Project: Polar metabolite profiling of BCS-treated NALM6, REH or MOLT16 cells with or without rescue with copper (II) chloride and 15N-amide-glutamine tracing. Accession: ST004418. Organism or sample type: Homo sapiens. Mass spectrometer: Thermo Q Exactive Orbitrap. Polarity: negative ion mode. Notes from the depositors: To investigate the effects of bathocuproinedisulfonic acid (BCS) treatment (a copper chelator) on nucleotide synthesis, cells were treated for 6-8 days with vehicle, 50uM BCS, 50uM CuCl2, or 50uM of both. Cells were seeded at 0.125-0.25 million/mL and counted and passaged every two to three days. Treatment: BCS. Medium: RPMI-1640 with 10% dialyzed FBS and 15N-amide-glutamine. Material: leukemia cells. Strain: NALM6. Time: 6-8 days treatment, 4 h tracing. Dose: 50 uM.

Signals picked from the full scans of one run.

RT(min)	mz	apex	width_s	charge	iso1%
1.81	180.014	8.4e5	20	-	-
1.81	846.588	6.7e5	54	1	58
1.81	260.993	6.1e5	17	-	-
1.81	259.985	4.8e5	17	-	-
1.81	151.982	3.9e5	19	-	-
1.81	168.967	3.4e5	20	-	-
1.81	455.973	3.3e5	23	-	-
1.81	305.019	3.2e5	16	-	-
1.81	122.993	3.0e5	22	-	-
1.81	185.970	3.0e5	31	-	-
1.81	279.160	2.8e5	10	-	-
1.81	105.752	2.3e5	22	-	-
1.81	94.754	2.2e5	19	-	-
1.81	290.991	2.2e5	19	-	-
1.81	253.218	2.2e5	13	-	-
1.81	269.213	2.1e5	16	-	-
1.81	422.759	2.0e5	7	-	-
1.81	337.013	2.0e5	16	-	-
1.81	227.018	1.8e5	7	-	-
1.81	230.987	1.8e5	3	-	-
1.81	378.806	1.7e5	7	-	-
1.81	363.979	1.6e5	20	-	-
1.81	225.011	1.5e5	4	-	-
1.81	154.986	1.4e5	13	-	-
1.81	150.016	1.3e5	15	-	-
1.81	154.996	1.3e5	13	-	-
1.81	267.144	1.2e5	10	-	-
1.81	724.524	1.1e5	13	-	-
1.83	227.203	1.0e6	13	1	22
1.83	447.135	3.8e5	15	1	28
1.83	241.218	3.6e5	15	1	25
1.83	334.002	1.9e5	7	-	-
1.83	347.035	1.8e6	17	1	22
1.83	820.572	1.7e6	69	1	61
1.83	868.572	8.6e5	23	1	45
1.83	842.556	7.8e5	37	-	-
1.83	870.587	6.6e5	50	1	44
1.83	135.032	6.1e5	9	-	-
1.83	750.545	5.1e5	56	-	-
1.83	391.024	5.1e5	17	-	-
1.83	794.555	4.7e5	48	1	52
1.83	420.034	4.2e5	18	1	28
1.83	422.764	3.9e5	13	-	-
1.83	844.571	3.6e5	38	-	-
1.83	848.602	3.0e5	90	1	56
1.83	749.532	3.0e5	16	-	-
1.83	239.130	2.8e5	9	-	-
1.83	426.987	2.7e5	13	-	-
1.83	382.998	2.7e5	10	-	-
1.83	277.181	2.4e5	9	-	-
1.83	826.562	2.4e5	41	1	60
1.83	828.576	2.0e5	38	-	-
1.83	456.964	1.8e5	12	-	-
1.83	388.062	1.8e5	10	-	-
1.83	269.122	1.4e5	6	-	-
1.83	303.016	1.3e5	6	-	-
1.85	374.246	1.9e6	16	1	25
1.85	309.171	1.5e6	13	-	-
1.85	408.981	8.6e5	19	1	22
1.85	257.990	2.3e5	18	-	-
1.85	506.978	1.5e5	31	-	-
1.86	365.990	2.8e5	23	-	-
1.86	179.018	1.9e5	20	-	-
1.86	806.556	1.4e5	25	-	-
1.86	892.571	1.2e5	15	-	-
1.88	239.060	1.6e5	16	-	-
1.88	422.950	1.2e5	8	-	-
1.88	248.582	3.8e5	14	2	19
1.88	423.233	2.5e5	10	-	-
1.88	350.013	2.4e5	10	-	-
1.88	366.982	2.1e5	19	-	-
1.88	378.816	2.0e5	12	-	-
1.88	422.772	2.0e5	11	-	-
1.88	845.574	1.8e5	29	-	-
1.88	227.166	1.7e5	7	-	-
1.88	269.140	1.7e5	11	-	-
1.88	154.004	1.5e5	7	-	-
1.88	318.998	1.5e5	15	-	-
1.88	351.005	1.5e5	16	-	-
1.88	241.182	1.1e5	15	-	-
1.90	485.993	5.2e5	31	-	-
1.90	297.244	1.5e5	18	-	-
1.90	454.969	1.7e6	23	-	-
1.90	199.171	9.3e5	23	-	-
1.90	792.540	7.2e5	48	1	47
1.90	818.557	5.8e5	47	-	-
1.90	798.250	3.8e5	13	1	44
1.90	310.175	3.2e5	16	1	16
1.90	132.058	3.1e5	7	-	-
1.90	94.115	2.5e5	9	-	-
1.90	379.208	2.4e5	10	-	-
1.90	410.979	2.0e5	15	-	-
1.90	271.228	1.9e5	19	-	-
1.90	223.135	1.6e5	4	-	-
1.90	872.599	1.5e5	54	-	-
1.90	379.047	1.5e5	9	-	-
1.90	236.106	1.3e5	19	-	-
1.90	316.011	1.3e5	16	-	-
1.90	861.551	1.2e5	6	-	-
1.90	285.208	1.2e5	12	-	-
1.90	152.037	1.2e5	29	-	-
1.90	249.150	1.2e5	22	-	-
1.90	154.998	1.2e5	7	-	-
1.92	274.003	4.2e5	30	-	-
1.92	503.974	1.7e5	18	-	-
1.92	235.171	1.3e5	19	-	-
1.92	341.061	1.1e5	17	-	-
1.93	364.986	1.4e6	22	-	-
1.93	224.003	4.6e5	22	-	-
1.93	393.023	3.7e5	19	-	-
1.93	212.003	3.6e5	20	-	-
1.93	241.073	3.0e5	11	-	-
1.93	213.187	2.4e5	25	-	-
1.93	423.223	2.3e5	19	-	-
1.93	226.007	2.3e5	13	-	-
1.93	383.009	2.0e5	19	-	-
1.93	153.993	1.9e5	7	-	-
1.93	226.031	1.7e5	11	-	-
1.93	229.018	1.7e5	13	-	-
1.93	266.033	1.5e5	10	-	-
1.93	528.274	1.4e5	16	-	-
1.93	815.029	1.4e5	12	-	-
1.93	878.973	1.3e5	7	-	-
1.93	223.029	1.3e5	13	-	-
1.93	229.987	1.3e5	10	-	-
1.93	153.991	1.2e5	10	-	-
1.93	230.995	1.1e5	9	-	-
1.95	80.965	9.8e5	31	-	-
1.95	482.255	3.4e5	45	2	59
1.95	185.156	3.0e5	25	-	-
1.95	210.042	2.6e5	31	-	-
1.95	379.199	2.0e5	6	-	-
1.95	716.525	1.6e5	62	-	-
1.95	200.175	1.3e5	16	-	-
1.95	209.156	1.2e5	22	-	-
1.95	220.148	1.1e5	11	-	-
1.97	332.976	1.6e5	13	-	-
1.97	251.484	1.6e5	16	-	-
1.98	135.031	5.7e5	6	-	-
1.98	258.008	5.6e5	26	-	-
1.98	843.560	3.8e5	47	-	-
1.98	350.985	2.8e5	16	-	-
1.98	819.560	2.7e5	38	-	-
1.98	213.151	2.4e5	20	-	-
1.98	350.015	2.3e5	15	-	-
1.98	639.900	2.2e5	10	-	-
1.98	352.982	1.9e5	20	-	-
1.98	551.957	1.6e5	15	-	-
1.98	336.013	1.4e5	20	-	-
1.98	211.135	1.3e5	22	-	-
2.00	171.140	8.8e5	29	-	-
2.00	456.975	4.8e5	15	-	-
2.00	349.978	3.7e5	16	-	-
2.00	790.545	1.8e5	29	-	-
2.00	114.021	1.2e5	12	-	-
2.03	81.046	5.7e5	153	-	-
2.03	763.562	5.2e5	51	1	51
2.03	205.161	2.4e5	44	-	-
2.03	458.971	1.9e5	19	1	40
2.05	333.092	1.1e6	24	1	22
2.05	584.358	2.1e5	19	-	-
2.05	201.114	1.8e5	28	-	-
2.05	749.533	1.5e5	31	-	-
2.07	192.050	1.4e6	21	1	12
2.07	289.102	3.1e5	21	1	18
2.07	199.135	1.4e5	25	-	-
2.07	153.993	1.4e5	10	-	-
2.10	143.109	1.3e6	29	1	10
2.10	165.042	5.7e5	26	-	-
2.10	242.053	2.6e5	19	1	19
2.10	316.040	2.2e5	17	-	-
2.10	591.944	1.5e5	12	-	-
2.12	272.051	2.5e5	19	-	-
2.12	556.326	1.4e5	20	-	-
2.15	242.177	2.0e6	19	1	14
2.15	177.093	4.3e5	22	-	-
2.15	212.013	3.1e5	22	-	-
2.15	279.045	1.5e5	15	-	-
2.15	423.227	1.3e5	4	-	-
2.17	391.286	1.0e6	16	1	28
2.17	257.982	4.9e5	3	-	-
2.17	302.061	8.6e5	19	-	-
2.17	151.011	1.6e5	26	-	-
2.20	457.054	4.5e5	13	1	30
2.20	272.063	3.3e5	15	1	16
2.20	770.055	2.2e5	10	-	-
2.20	197.997	2.2e5	15	-	-
2.20	226.182	1.9e5	31	-	-
2.22	346.051	1.6e6	19	1	18
2.22	378.023	1.5e5	15	-	-
2.22	254.053	1.4e5	13	-	-
2.24	393.981	2.1e5	14	1	18
2.25	295.898	2.1e5	11	-	-
2.25	185.119	1.9e5	37	-	-
2.25	303.064	1.7e5	12	-	-
2.25	366.064	1.3e5	14	-	-
2.25	128.999	1.2e5	38	-	-
2.27	129.094	9.6e5	22	1	9
2.27	228.161	3.3e5	9	1	12
2.27	268.073	2.4e5	15	-	-
